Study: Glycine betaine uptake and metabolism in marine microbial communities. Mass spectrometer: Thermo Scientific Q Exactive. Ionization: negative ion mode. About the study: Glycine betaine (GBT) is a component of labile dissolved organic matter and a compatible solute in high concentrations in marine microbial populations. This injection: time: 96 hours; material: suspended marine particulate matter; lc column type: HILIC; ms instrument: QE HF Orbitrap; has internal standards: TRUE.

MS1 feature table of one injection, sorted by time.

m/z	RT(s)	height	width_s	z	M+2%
166.9567	152	9.6e4	10	-	-
280.2648	153	7.4e4	7	-	-
245.1395	153	5.2e5	6	-	-
242.1762	153	4.4e5	6	-	-
139.0061	153	2.4e5	9	-	-
228.0520	153	1.7e5	19	-	-
149.0761	153	1.0e5	13	-	-
61.0060	154	2.6e5	10	-	-
237.1343	154	2.0e5	7	-	-
193.0501	154	1.9e5	15	-	-
149.0600	155	2.6e5	8	-	-
154.0865	155	2.4e5	8	-	-
197.9685	155	1.8e5	5	-	-
80.9156	155	9.2e4	5	-	-
383.0961	156	2.1e5	5	-	-
336.3277	157	9.8e4	15	-	-
61.0014	158	4.9e5	5	-	-
199.0971	158	3.4e5	9	-	-
60.9668	158	2.3e5	19	-	-
82.0399	159	6.7e5	8	-	-
82.0286	159	4.8e5	10	-	-
68.0130	159	4.4e5	7	-	-
150.0664	159	2.8e5	16	-	-
95.0239	159	2.4e5	7	-	-
111.0552	159	2.4e5	7	-	-
138.0663	159	2.1e5	8	-	-
114.0185	159	2.1e5	7	-	-
281.2493	159	8.9e4	9	-	-
227.2015	160	1.2e5	6	-	-
146.0238	160	1.0e5	8	-	-
187.0614	160	8.8e4	7	-	-
187.1333	161	2.7e5	6	-	-
569.2652	162	6.6e5	5	1	-
157.0862	162	5.3e5	4	-	-
135.0442	162	4.8e5	4	-	-
74.9895	162	4.1e5	5	-	-
487.3062	162	4.0e5	4	-	-
338.2454	162	3.7e5	4	-	-
169.0079	162	2.7e5	5	-	-
92.0204	162	2.5e5	5	-	-
